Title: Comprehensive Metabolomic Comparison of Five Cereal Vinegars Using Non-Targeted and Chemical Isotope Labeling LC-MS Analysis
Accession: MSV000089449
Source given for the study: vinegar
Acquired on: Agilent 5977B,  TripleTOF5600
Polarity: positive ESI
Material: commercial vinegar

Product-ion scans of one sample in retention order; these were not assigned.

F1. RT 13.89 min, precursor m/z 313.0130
55.0556 Th / 68
81.0320 Th / 123
91.0569 Th / 566
127.0952 Th / 51
151.0287 Th / 112
162.0638 Th / 58
165.9945 Th / 999
168.1035 Th / 59
178.1201 Th / 183
180.1354 Th / 61
183.0709 Th / 247
193.0128 Th / 444
195.1435 Th / 64
211.0236 Th / 265
213.1250 Th / 200
221.0054 Th / 102
230.1142 Th / 69
236.9974 Th / 281
237.0865 Th / 140
248.9909 Th / 719
267.0095 Th / 484
295.1186 Th / 235

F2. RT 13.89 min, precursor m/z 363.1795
115.0533 Th / 51
116.0698 Th / 51
120.0875 Th / 52
122.0955 Th / 158
133.0623 Th / 110
134.0613 Th / 55
137.0563 Th / 999
142.0802 Th / 510
146.0691 Th / 57
150.0720 Th / 58
157.0600 Th / 179
162.0891 Th / 363
163.0744 Th / 394
170.0864 Th / 124
175.0146 Th / 189
187.0825 Th / 65
212.1084 Th / 208
219.0895 Th / 211
232.1289 Th / 217
261.1540 Th / 307
263.0893 Th / 154
303.9406 Th / 83

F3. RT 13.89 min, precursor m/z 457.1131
155.0582 Th / 79
156.0446 Th / 63
183.0558 Th / 442
211.0491 Th / 999
229.0595 Th / 422

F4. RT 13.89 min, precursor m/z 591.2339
136.0795 Th / 290
183.0494 Th / 253
201.0606 Th / 265
207.1250 Th / 90
211.0479 Th / 814
216.9785 Th / 275
229.0590 Th / 753
301.1410 Th / 432
327.2068 Th / 113
347.0825 Th / 348
349.0862 Th / 116
401.1027 Th / 498
458.2109 Th / 999
478.2764 Th / 272
545.2102 Th / 291

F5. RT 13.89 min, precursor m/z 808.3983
199.1033 Th / 108
227.1037 Th / 663
356.1376 Th / 485
356.1501 Th / 792
367.1722 Th / 147
374.1263 Th / 111
374.2341 Th / 260
471.2069 Th / 999
499.1991 Th / 43
559.0881 Th / 181
693.3268 Th / 732
693.3698 Th / 151
808.3947 Th / 436

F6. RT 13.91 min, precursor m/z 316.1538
91.0503 Th / 33
128.0645 Th / 59
153.0752 Th / 36
154.0654 Th / 36
168.0790 Th / 60
180.0850 Th / 82
182.0459 Th / 117
183.0618 Th / 90
198.0900 Th / 999
202.0915 Th / 33
242.1020 Th / 81
298.1406 Th / 835
316.1581 Th / 165

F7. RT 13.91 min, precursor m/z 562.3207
70.0698 Th / 87
72.0832 Th / 64
173.1266 Th / 33
178.0817 Th / 83
183.1129 Th / 90
223.1133 Th / 50
263.1372 Th / 999
282.1874 Th / 56
319.1581 Th / 59
334.1383 Th / 46
334.1964 Th / 30
349.0981 Th / 31
362.1770 Th / 47
362.1964 Th / 87
362.2200 Th / 47
364.1780 Th / 48
427.1961 Th / 52
447.2120 Th / 70
464.1541 Th / 72
490.2265 Th / 74
502.2576 Th / 37
527.2466 Th / 38
562.3193 Th / 592

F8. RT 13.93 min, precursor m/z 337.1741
55.0580 Th / 81
72.0836 Th / 305
103.0561 Th / 85
120.0809 Th / 704
144.1000 Th / 999
152.0675 Th / 41
165.0643 Th / 43
166.0860 Th / 432
172.1114 Th / 88
179.0620 Th / 225
199.0734 Th / 47
205.0736 Th / 48
207.0825 Th / 109
247.0911 Th / 79
291.1600 Th / 86
319.2526 Th / 90
321.1517 Th / 90
337.1692 Th / 459

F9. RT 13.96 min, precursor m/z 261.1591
55.0200 Th / 33
77.0434 Th / 21
84.0459 Th / 22
103.0504 Th / 24
115.0548 Th / 19
131.0588 Th / 201
132.0703 Th / 199
145.0768 Th / 115
146.0849 Th / 108
147.0903 Th / 610
159.0876 Th / 64
173.1133 Th / 35
261.1561 Th / 999

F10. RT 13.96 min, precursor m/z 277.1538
65.0413 Th / 79
69.0742 Th / 98
70.0707 Th / 66
79.0532 Th / 58
84.0491 Th / 36
85.0426 Th / 139
86.0984 Th / 355
91.0563 Th / 606
107.0505 Th / 74
110.9734 Th / 55
113.0308 Th / 83
114.0903 Th / 105
118.0662 Th / 71
119.0505 Th / 531
126.0900 Th / 44
131.0457 Th / 45
134.0376 Th / 61
136.0754 Th / 999
143.0125 Th / 31
144.0667 Th / 47
146.0614 Th / 63
151.0365 Th / 48
153.0682 Th / 65
164.0741 Th / 33
204.1391 Th / 131
213.1322 Th / 38
249.1608 Th / 62
259.1396 Th / 84

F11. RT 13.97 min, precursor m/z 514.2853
86.0989 Th / 765
116.0690 Th / 127
120.0852 Th / 323
128.0696 Th / 894
132.0987 Th / 135
136.0762 Th / 275
141.0682 Th / 280
155.0818 Th / 220
159.0720 Th / 446
177.0584 Th / 313
197.1130 Th / 248
197.1300 Th / 744
211.1497 Th / 257
219.1224 Th / 262
219.1300 Th / 654
225.1267 Th / 619
254.1342 Th / 469
261.0879 Th / 190
270.1034 Th / 387
272.1285 Th / 292
290.1635 Th / 201
296.1463 Th / 507
306.0775 Th / 309
350.2012 Th / 441
355.1573 Th / 999
355.1958 Th / 722
356.1526 Th / 222
365.1766 Th / 563
383.1569 Th / 231
383.1900 Th / 577
386.1573 Th / 463
404.0987 Th / 473
478.1855 Th / 386
478.2503 Th / 129
496.1956 Th / 131
496.2570 Th / 262

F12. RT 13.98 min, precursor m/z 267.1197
53.0454 Th / 130
57.0359 Th / 405
77.0415 Th / 157
84.0471 Th / 819
93.0692 Th / 173
105.0658 Th / 367
121.0622 Th / 197
126.0512 Th / 402
135.0828 Th / 208
136.0432 Th / 834
149.0614 Th / 873
177.0490 Th / 476
178.0767 Th / 716
195.0972 Th / 999

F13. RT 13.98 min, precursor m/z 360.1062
70.0700 Th / 84
72.0823 Th / 128
79.0540 Th / 100
86.0999 Th / 140
87.0960 Th / 70
116.0682 Th / 81
120.0828 Th / 137
128.0619 Th / 113
134.0611 Th / 174
135.0713 Th / 87
147.0934 Th / 228
154.0764 Th / 187
158.1007 Th / 236
163.0489 Th / 128
168.0834 Th / 97
186.0955 Th / 103
188.1098 Th / 138
212.0910 Th / 73
214.1292 Th / 165
215.1458 Th / 147
216.0814 Th / 295
223.0447 Th / 225
224.1136 Th / 75
227.0843 Th / 113
240.1007 Th / 311
244.0975 Th / 431
256.1268 Th / 80
270.1110 Th / 165
300.9464 Th / 130
314.0875 Th / 444
316.1254 Th / 134
342.0859 Th / 278
342.0996 Th / 93
342.1494 Th / 139
342.1755 Th / 139
360.1016 Th / 999

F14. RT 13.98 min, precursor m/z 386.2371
55.0602 Th / 66
56.0527 Th / 44
60.0609 Th / 46
70.0673 Th / 136
72.0828 Th / 113
73.0660 Th / 76
86.0980 Th / 41
116.0735 Th / 80
144.0896 Th / 133
147.1053 Th / 72
151.0737 Th / 73
156.0684 Th / 74
158.0874 Th / 56
167.0640 Th / 57
168.0675 Th / 115
169.0866 Th / 38
175.1211 Th / 59
184.1305 Th / 151
184.1456 Th / 20
197.1675 Th / 62
205.1424 Th / 42
209.1019 Th / 64
211.0523 Th / 107
211.0666 Th / 21
217.0856 Th / 87
227.0790 Th / 167
236.0695 Th / 23
240.0455 Th / 23
269.1105 Th / 73
279.1458 Th / 25
281.1689 Th / 50
327.0818 Th / 27
340.1801 Th / 55
368.1662 Th / 43
368.1952 Th / 114
386.2401 Th / 999

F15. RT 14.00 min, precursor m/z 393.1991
55.0588 Th / 60
71.0529 Th / 68
86.0977 Th / 56
91.0554 Th / 174
95.0526 Th / 119
99.0485 Th / 121
119.0472 Th / 33
136.0743 Th / 999
136.0944 Th / 95
150.0270 Th / 149
151.0256 Th / 200
165.0247 Th / 104
216.0909 Th / 194
230.0845 Th / 31
234.1154 Th / 447
234.1244 Th / 62
244.0946 Th / 349
248.1251 Th / 64
249.0897 Th / 96
250.1091 Th / 48
251.1968 Th / 32
301.0898 Th / 70
347.1826 Th / 113
375.1112 Th / 197
375.1495 Th / 472

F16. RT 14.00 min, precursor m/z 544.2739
70.0676 Th / 41
86.0970 Th / 155
120.0785 Th / 131
144.1118 Th / 26
169.0657 Th / 14
181.0905 Th / 22
181.1010 Th / 44
189.0956 Th / 45
195.1131 Th / 61
213.1150 Th / 95
217.1305 Th / 16
223.1057 Th / 201
223.1198 Th / 32
229.1200 Th / 16
233.1623 Th / 132
243.1243 Th / 34
261.1360 Th / 35
261.1593 Th / 53
279.1129 Th / 18
294.1765 Th / 56
329.1488 Th / 79
334.0508 Th / 59
334.1656 Th / 20
334.1785 Th / 40
336.1953 Th / 119
344.1639 Th / 40
349.1563 Th / 81
351.1633 Th / 61
362.1558 Th / 62
413.2433 Th / 33
441.2351 Th / 23
441.2558 Th / 68
464.1952 Th / 140
526.1619 Th / 50
526.2849 Th / 187
544.2703 Th / 999

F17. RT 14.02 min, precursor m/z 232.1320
51.0258 Th / 56
53.0420 Th / 321
77.0385 Th / 171
81.0349 Th / 999
113.0417 Th / 83
115.0516 Th / 292
116.0523 Th / 140
118.0628 Th / 324
128.0480 Th / 88
130.0634 Th / 430
130.0749 Th / 89
140.0487 Th / 860
141.0611 Th / 216
146.0580 Th / 251
158.0620 Th / 375
168.0441 Th / 202
190.0835 Th / 143

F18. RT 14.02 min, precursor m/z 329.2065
55.0576 Th / 76
71.0520 Th / 118
72.0830 Th / 999
86.0967 Th / 68
98.9822 Th / 53
98.9880 Th / 47
99.0457 Th / 500
132.1040 Th / 65
152.1101 Th / 142
170.1164 Th / 405
198.1106 Th / 166
223.0669 Th / 44
246.0895 Th / 62
273.1339 Th / 57
301.1067 Th / 34
311.1600 Th / 52

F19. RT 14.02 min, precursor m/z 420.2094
70.0689 Th / 305
86.0960 Th / 45
108.0783 Th / 101
132.0812 Th / 209
149.0223 Th / 193
166.1204 Th / 94
167.0722 Th / 63
178.0833 Th / 662
195.0913 Th / 68
217.9743 Th / 72
236.0803 Th / 37
259.1509 Th / 352
277.1498 Th / 202
288.1249 Th / 41
303.0997 Th / 127
305.1397 Th / 85
305.1558 Th / 361
307.1586 Th / 85
307.1759 Th / 170
402.1955 Th / 999

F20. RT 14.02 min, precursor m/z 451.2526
70.0666 Th / 262
86.0953 Th / 507
86.1044 Th / 116
134.0931 Th / 130
134.0981 Th / 145
144.1005 Th / 999
161.1062 Th / 159
165.0617 Th / 96
169.0637 Th / 98
176.0018 Th / 100
179.1255 Th / 100
180.0938 Th / 101
195.1149 Th / 140
197.0773 Th / 140
197.1339 Th / 369
199.1854 Th / 459
208.1021 Th / 415
225.1215 Th / 451
227.0945 Th / 151
227.1428 Th / 151
227.1736 Th / 226
243.1615 Th / 195
259.0657 Th / 121
292.1759 Th / 278
319.1417 Th / 134
338.1600 Th / 138
338.1747 Th / 138
338.1977 Th / 506
362.1985 Th / 143
387.1617 Th / 197
405.1092 Th / 101
405.1518 Th / 201
415.2499 Th / 255
433.1613 Th / 156
433.1951 Th / 521
434.1929 Th / 156

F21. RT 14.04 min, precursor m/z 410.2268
60.0471 Th / 24
69.0717 Th / 22
70.0659 Th / 24
86.0983 Th / 29
93.0752 Th / 10
96.0474 Th / 41
116.0758 Th / 17
128.0619 Th / 24
131.0455 Th / 18
132.1099 Th / 12
149.1354 Th / 13
151.0407 Th / 13
156.0930 Th / 59
169.0828 Th / 14
184.0593 Th / 98
188.0720 Th / 21
196.1017 Th / 36
201.0555 Th / 15
204.0996 Th / 7
204.1178 Th / 7
216.0647 Th / 23
226.0603 Th / 8
227.1225 Th / 24
235.1206 Th / 24
242.0898 Th / 8
244.1108 Th / 33
251.1418 Th / 127
260.0888 Th / 8
267.1864 Th / 17
279.1325 Th / 78
297.1410 Th / 245
315.0967 Th / 18
366.1830 Th / 20
392.1230 Th / 93
392.2282 Th / 82
410.2260 Th / 999

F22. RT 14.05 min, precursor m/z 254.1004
79.0540 Th / 108
95.0510 Th / 79
123.0652 Th / 314
139.0930 Th / 286
140.0892 Th / 192
140.0976 Th / 96
155.9740 Th / 556
207.0732 Th / 233
208.0919 Th / 234
209.0763 Th / 585
238.1116 Th / 999
238.1243 Th / 750

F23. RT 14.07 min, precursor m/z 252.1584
55.0211 Th / 40
95.0375 Th / 28
96.0433 Th / 51
122.0589 Th / 386
123.0662 Th / 408
138.0898 Th / 770
148.0734 Th / 32
149.0847 Th / 25
237.1361 Th / 33
252.1582 Th / 999

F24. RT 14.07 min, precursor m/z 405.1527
72.0849 Th / 145
86.0999 Th / 194
120.0827 Th / 388
144.0532 Th / 94
145.0624 Th / 126
153.0551 Th / 438
157.0639 Th / 131
167.0725 Th / 389
173.0596 Th / 448
175.0417 Th / 243
176.0514 Th / 209
191.0751 Th / 271
201.0957 Th / 186
203.0644 Th / 448
205.0840 Th / 300
215.0826 Th / 115
217.0850 Th / 96
220.0880 Th / 155
225.0557 Th / 118
236.0554 Th / 161
239.1379 Th / 223
268.0627 Th / 129
269.0549 Th / 129
269.0896 Th / 129
279.0515 Th / 131
301.0649 Th / 432
305.0752 Th / 366
306.0689 Th / 92
316.0844 Th / 256
316.1009 Th / 999
317.1004 Th / 303
341.0982 Th / 145
369.1178 Th / 151
369.1544 Th / 101
387.1466 Th / 155
405.1563 Th / 738

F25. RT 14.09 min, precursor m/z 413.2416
55.0611 Th / 72
70.0671 Th / 122
72.0845 Th / 176
84.0478 Th / 156
86.0972 Th / 562
120.0767 Th / 160
121.0797 Th / 80
121.0844 Th / 80
132.1034 Th / 196
141.0719 Th / 87
143.1219 Th / 377
143.1348 Th / 87
147.0469 Th / 280
154.0852 Th / 91
166.0459 Th / 94
178.0627 Th / 130
181.0999 Th / 131
188.1215 Th / 67
189.1234 Th / 999
197.1124 Th / 68
197.1270 Th / 359
200.1023 Th / 138
225.1136 Th / 73
225.1274 Th / 237
247.1500 Th / 191
250.1520 Th / 154
254.1612 Th / 426
267.1641 Th / 80
267.1785 Th / 119
284.1050 Th / 123
312.2026 Th / 172
314.1570 Th / 129
323.0895 Th / 131
323.1364 Th / 87
367.2129 Th / 186
395.1831 Th / 145

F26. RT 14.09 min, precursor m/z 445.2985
72.0807 Th / 47
86.0975 Th / 217
87.0519 Th / 51
121.0848 Th / 60
144.1006 Th / 99
153.1022 Th / 34
163.0868 Th / 140
170.0557 Th / 54
173.1077 Th / 145
173.1288 Th / 289
180.0786 Th / 111
187.0777 Th / 75
195.0854 Th / 77
199.0685 Th / 39
201.1207 Th / 117
207.0337 Th / 119
211.0518 Th / 239
215.0744 Th / 40
217.1230 Th / 81
243.1259 Th / 129
245.1749 Th / 172
245.1838 Th / 215
270.1266 Th / 339
286.1938 Th / 999
297.1186 Th / 189
300.1818 Th / 190
312.1478 Th / 194
341.0165 Th / 457

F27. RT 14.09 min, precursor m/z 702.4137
70.0668 Th / 64
120.0777 Th / 71
141.0977 Th / 56
169.0983 Th / 146
181.0448 Th / 64
197.1261 Th / 67
219.1510 Th / 386
244.1239 Th / 508
244.1445 Th / 129
247.1447 Th / 605
301.1914 Th / 62
346.2104 Th / 999
431.2992 Th / 320
443.2576 Th / 50
459.2730 Th / 203
459.3077 Th / 444
556.3610 Th / 112
587.2715 Th / 115
656.1046 Th / 121
684.2548 Th / 93
700.1349 Th / 94
702.4229 Th / 500

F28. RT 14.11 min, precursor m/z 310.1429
70.0665 Th / 37
84.0474 Th / 33
139.0563 Th / 42
166.0613 Th / 34
167.0717 Th / 412
168.0790 Th / 150
196.0766 Th / 999
208.0754 Th / 48
250.0550 Th / 46
278.0417 Th / 34
310.1457 Th / 819

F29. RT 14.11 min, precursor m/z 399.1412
70.0646 Th / 44
79.0563 Th / 23
129.0596 Th / 30
136.0696 Th / 41
137.0748 Th / 31
140.1110 Th / 41
145.0318 Th / 16
147.0394 Th / 32
162.0692 Th / 33
177.0443 Th / 35
177.0547 Th / 133
181.0856 Th / 35
183.0222 Th / 35
185.0822 Th / 36
195.1178 Th / 37
235.0385 Th / 40
239.1411 Th / 14
251.0970 Th / 55
252.0898 Th / 14
253.1429 Th / 56
309.1020 Th / 46
381.1759 Th / 119
399.1440 Th / 999

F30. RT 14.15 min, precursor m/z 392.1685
57.0705 Th / 98
77.0406 Th / 40
79.0525 Th / 69
107.0453 Th / 80
107.0550 Th / 87
112.1069 Th / 41
120.0823 Th / 64
131.0489 Th / 44
137.0593 Th / 167
143.0421 Th / 93
144.0556 Th / 62
149.0229 Th / 536
150.0299 Th / 341
151.0379 Th / 127
160.0355 Th / 66
160.0498 Th / 123
163.0737 Th / 50
167.0692 Th / 999
173.0514 Th / 85
188.0421 Th / 71
189.0489 Th / 107
191.0712 Th / 179
205.0792 Th / 158
219.0615 Th / 163
221.0889 Th / 58
232.1342 Th / 79
251.0695 Th / 92
251.0955 Th / 470
253.0711 Th / 82
271.0505 Th / 85
279.0927 Th / 108
310.1264 Th / 91
328.1252 Th / 94
357.1227 Th / 49
359.0723 Th / 98
374.1960 Th / 100

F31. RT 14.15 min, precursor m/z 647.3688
70.0670 Th / 76
86.0985 Th / 24
183.1482 Th / 233
211.1485 Th / 313
213.1245 Th / 38
213.1583 Th / 43
226.1166 Th / 20
241.0918 Th / 30
258.1017 Th / 42
267.1215 Th / 16
267.1346 Th / 75
282.1933 Th / 143
310.2118 Th / 138
310.2283 Th / 58
320.1510 Th / 35
338.0334 Th / 48
350.2104 Th / 37
369.1365 Th / 107
369.1522 Th / 75
381.2457 Th / 140
381.2626 Th / 26
383.1845 Th / 51
417.2570 Th / 53
419.2080 Th / 54
419.2354 Th / 40
464.2925 Th / 70
482.2787 Th / 29
482.3028 Th / 43
611.1295 Th / 48
629.2687 Th / 66
629.2890 Th / 49
629.3209 Th / 25
629.3431 Th / 49
629.3687 Th / 33
645.2689 Th / 33
647.3730 Th / 999

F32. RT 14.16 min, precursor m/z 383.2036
70.0684 Th / 21
112.0381 Th / 20
132.0759 Th / 29
166.0907 Th / 24
168.0805 Th / 41
183.0707 Th / 17
197.0783 Th / 119
208.1102 Th / 36
251.0735 Th / 10
286.1006 Th / 42
295.1161 Th / 11
311.1287 Th / 22
319.1681 Th / 45
337.1801 Th / 57
365.1247 Th / 54
365.1400 Th / 36
365.1689 Th / 36
365.1956 Th / 60
365.2034 Th / 60
383.2005 Th / 999

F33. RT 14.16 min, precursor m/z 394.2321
69.0324 Th / 52
69.0697 Th / 113
86.1004 Th / 58
96.0500 Th / 257
107.0847 Th / 87
112.1113 Th / 22
115.0453 Th / 34
120.0881 Th / 46
137.0554 Th / 221
140.1068 Th / 186
147.0933 Th / 102
163.0732 Th / 80
164.0731 Th / 81
168.0878 Th / 136
169.0792 Th / 109
175.0696 Th / 111
175.0788 Th / 139
183.1157 Th / 156
213.1249 Th / 92
214.0200 Th / 92
216.0906 Th / 62
235.0806 Th / 64
235.1008 Th / 145
235.1444 Th / 532
244.1417 Th / 131
263.1441 Th / 136
277.1826 Th / 175
279.0949 Th / 70
280.1510 Th / 105
281.1461 Th / 211
312.1165 Th / 111
330.1080 Th / 115
348.2152 Th / 274
358.2062 Th / 159
394.2374 Th / 999

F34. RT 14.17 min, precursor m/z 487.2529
72.0806 Th / 473
86.0951 Th / 999
102.0581 Th / 450
116.0757 Th / 400
148.0825 Th / 181
150.0571 Th / 364
155.0826 Th / 370
179.0695 Th / 398
184.0641 Th / 101
187.1287 Th / 102
197.1376 Th / 104
215.1351 Th / 926
243.1009 Th / 116
243.1251 Th / 347
243.1350 Th / 463
245.1648 Th / 116
245.1836 Th / 465
259.1065 Th / 359
290.0925 Th / 379
316.1234 Th / 132
323.1185 Th / 534
356.1738 Th / 280
356.2111 Th / 841
356.2311 Th / 140
469.1770 Th / 965

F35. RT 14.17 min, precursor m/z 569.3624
70.0681 Th / 164
72.0803 Th / 222
86.0982 Th / 182
183.1477 Th / 88
183.1557 Th / 265
212.1052 Th / 428
212.1110 Th / 285
212.1331 Th / 999
213.1147 Th / 477
213.1265 Th / 763
225.1329 Th / 196
229.1464 Th / 692
309.0920 Th / 345
311.1598 Th / 346
325.1804 Th / 118
381.1331 Th / 383
384.0966 Th / 256
390.1163 Th / 258
407.1996 Th / 264
416.2211 Th / 400
479.2491 Th / 572
484.2423 Th / 575
523.1860 Th / 448
523.2296 Th / 299
533.1918 Th / 452
551.2423 Th / 460
551.2572 Th / 460

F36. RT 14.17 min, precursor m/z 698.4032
70.0666 Th / 20
86.1022 Th / 34
128.0650 Th / 18
128.0746 Th / 18
167.0821 Th / 31
173.1265 Th / 32
213.1228 Th / 35
241.1570 Th / 50
245.1262 Th / 51
269.1358 Th / 13
296.1381 Th / 160
313.1445 Th / 43
341.1398 Th / 15
346.1326 Th / 30
367.1564 Th / 247
437.1534 Th / 17
480.2645 Th / 18
496.2930 Th / 18
500.3096 Th / 54
553.2073 Th / 76
555.3254 Th / 19
566.2872 Th / 96
567.2448 Th / 19
567.3053 Th / 19
698.4096 Th / 999

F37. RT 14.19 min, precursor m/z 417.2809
84.0490 Th / 33
86.0948 Th / 66
86.1001 Th / 55
116.0749 Th / 26
144.1021 Th / 43
145.1119 Th / 114
151.0459 Th / 29
167.0730 Th / 46
181.0465 Th / 32
192.0419 Th / 66
193.1063 Th / 16
257.1814 Th / 19
258.1601 Th / 19
263.1761 Th / 38
302.1458 Th / 41
381.1387 Th / 23
399.1407 Th / 47
399.1605 Th / 47
417.2768 Th / 999

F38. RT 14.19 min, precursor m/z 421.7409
70.0669 Th / 105
86.0983 Th / 463
93.0404 Th / 40
110.0708 Th / 810
128.1049 Th / 94
138.0667 Th / 441
149.0258 Th / 153
161.0779 Th / 212
173.1261 Th / 137
177.0817 Th / 167
178.1362 Th / 334
219.1262 Th / 309
223.1563 Th / 312
223.1626 Th / 187
227.0725 Th / 126
251.1470 Th / 264
256.0973 Th / 501
301.1286 Th / 362
301.1360 Th / 145
329.1216 Th / 76
365.1913 Th / 239
398.1794 Th / 999
421.7415 Th / 600

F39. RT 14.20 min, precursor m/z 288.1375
67.0563 Th / 12
69.0717 Th / 13
124.0807 Th / 14
128.0612 Th / 29
152.0524 Th / 21
154.0667 Th / 13
165.0770 Th / 14
172.0812 Th / 11
176.1112 Th / 11
182.0194 Th / 11
182.0560 Th / 13
183.0722 Th / 23
196.0743 Th / 26
204.0873 Th / 32
206.0995 Th / 12
207.1259 Th / 12
217.1000 Th / 15
218.0721 Th / 56
230.0958 Th / 78
231.1021 Th / 19
232.1122 Th / 21
240.0815 Th / 16
241.0994 Th / 16
242.0744 Th / 26
242.0931 Th / 16
243.1064 Th / 43
244.0984 Th / 15
254.1003 Th / 25
258.0915 Th / 27
259.0971 Th / 151
260.1042 Th / 80
260.1503 Th / 20
269.1208 Th / 14
272.1084 Th / 197
286.1121 Th / 21
288.1378 Th / 999

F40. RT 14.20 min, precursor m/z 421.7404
70.0649 Th / 369
84.0852 Th / 90
86.0983 Th / 999
132.1050 Th / 788
136.0744 Th / 457
165.0924 Th / 377
178.0870 Th / 522
219.1322 Th / 580
365.2102 Th / 187
